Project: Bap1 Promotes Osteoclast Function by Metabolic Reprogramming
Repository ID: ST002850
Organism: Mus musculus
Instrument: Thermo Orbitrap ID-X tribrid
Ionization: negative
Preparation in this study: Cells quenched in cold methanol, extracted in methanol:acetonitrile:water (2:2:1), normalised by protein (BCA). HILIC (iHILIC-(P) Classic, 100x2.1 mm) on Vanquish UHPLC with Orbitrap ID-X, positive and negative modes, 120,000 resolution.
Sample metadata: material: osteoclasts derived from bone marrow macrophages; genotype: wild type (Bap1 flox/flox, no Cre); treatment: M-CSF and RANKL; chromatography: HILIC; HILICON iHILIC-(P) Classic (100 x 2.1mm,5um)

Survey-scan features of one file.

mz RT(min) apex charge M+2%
110.985 5.12 6.3e6 1 1
78.959 5.12 2.4e6 1 -
78.959 5.15 2.3e6 1 -
222.978 5.15 2.0e6 1 1
190.952 5.15 3.2e5 1 -
470.911 5.15 4.7e4 1 -
110.985 5.18 6.4e6 1 1
94.981 5.18 3.5e5 - -
376.927 5.18 8.2e4 1 3
470.907 5.18 4.5e4 1 -
78.960 5.23 6.7e4 - -
176.056 5.23 4.9e4 - -
129.019 5.23 4.7e4 - -
110.985 5.26 4.1e6 - -
334.970 5.26 1.8e5 - -
282.945 5.26 1.2e5 - -
195.051 5.26 1.2e5 1 -
264.934 5.26 4.0e4 - -
110.988 5.29 5.2e4 - -
288.120 5.32 1.0e5 1 -
124.007 5.35 1.1e6 - -
124.007 5.50 1.3e7 1 5
499.052 5.50 7.5e5 1 9
624.069 5.50 2.5e5 1 20
749.086 5.50 9.1e4 1 30
106.981 5.50 7.0e4 - -
81.953 5.50 3.6e4 - -
249.022 5.53 1.4e6 1 6
624.061 5.53 1.1e5 1 42
79.957 5.53 1.1e5 - -
125.007 5.53 9.4e4 - -
749.074 5.53 6.1e4 1 26
124.007 5.55 1.2e7 1 6
118.051 5.58 2.3e5 1 -
124.010 5.58 1.2e5 - -
124.011 5.58 8.4e4 - -
124.005 5.58 6.3e4 - -
125.004 5.58 4.3e4 - -
124.007 5.64 6.3e6 - -
471.071 5.67 8.5e5 1 3
596.084 5.67 8.0e4 1 -
721.102 5.67 4.7e4 1 -
346.055 5.70 5.1e6 1 1
94.981 5.70 5.0e5 - -
255.233 5.70 2.1e5 1 -
693.119 5.70 1.1e5 1 -
347.053 5.70 7.8e4 - -
283.264 5.72 8.1e4 1 -
147.030 5.72 4.6e4 - -
324.094 5.75 2.9e5 1 -
166.054 5.75 5.6e4 1 -
124.007 5.81 4.9e5 - -
128.035 5.81 1.9e5 1 -
88.040 5.81 1.8e5 - -
154.062 5.81 4.0e4 - -
431.091 5.81 3.9e4 - -
306.077 5.84 2.6e6 1 3
94.981 5.84 4.3e5 - -
152.534 5.84 1.1e5 2 -
168.028 5.84 4.5e4 - -
146.046 5.87 4.9e6 1 1
102.056 5.90 2.2e5 1 -
146.049 5.90 5.3e4 - -
146.049 5.90 4.5e4 - -
130.062 5.93 2.2e6 1 -
88.040 5.93 1.9e6 1 -
171.006 5.93 5.4e5 1 1
403.148 5.93 2.9e5 1 2
154.062 5.93 1.3e5 1 2
112.052 5.93 4.5e4 - -
387.165 5.95 5.9e5 1 1
318.096 5.95 5.5e5 1 1
256.096 5.95 3.3e5 1 -
108.012 5.95 2.5e5 1 3
197.022 5.95 2.0e5 1 -
403.149 5.95 1.6e5 1 3
242.080 5.95 7.4e4 1 -
152.996 5.95 5.5e4 - -
365.115 5.95 4.6e4 - -
261.132 5.95 4.1e4 1 -
94.981 5.98 4.4e5 - -
174.040 5.98 9.4e4 - -
316.116 5.98 3.7e4 1 -
117.019 6.01 7.2e4 1 -
112.040 6.01 3.8e4 - -
88.040 6.04 5.3e5 - -
94.981 6.04 4.1e5 - -
145.061 6.04 3.9e4 - -
117.019 6.07 1.6e5 1 -
132.030 6.10 2.6e6 1 1
112.040 6.10 8.3e4 1 -
663.100 6.10 4.7e4 1 5
662.101 6.13 6.3e5 1 2
131.046 6.13 1.3e5 - -
127.051 6.13 7.8e4 1 -
280.049 6.13 5.2e4 1 4
540.055 6.13 5.1e4 1 4
145.062 6.16 1.0e6 1 1
190.018 6.19 5.1e4 1 5
341.108 6.22 1.3e5 1 -
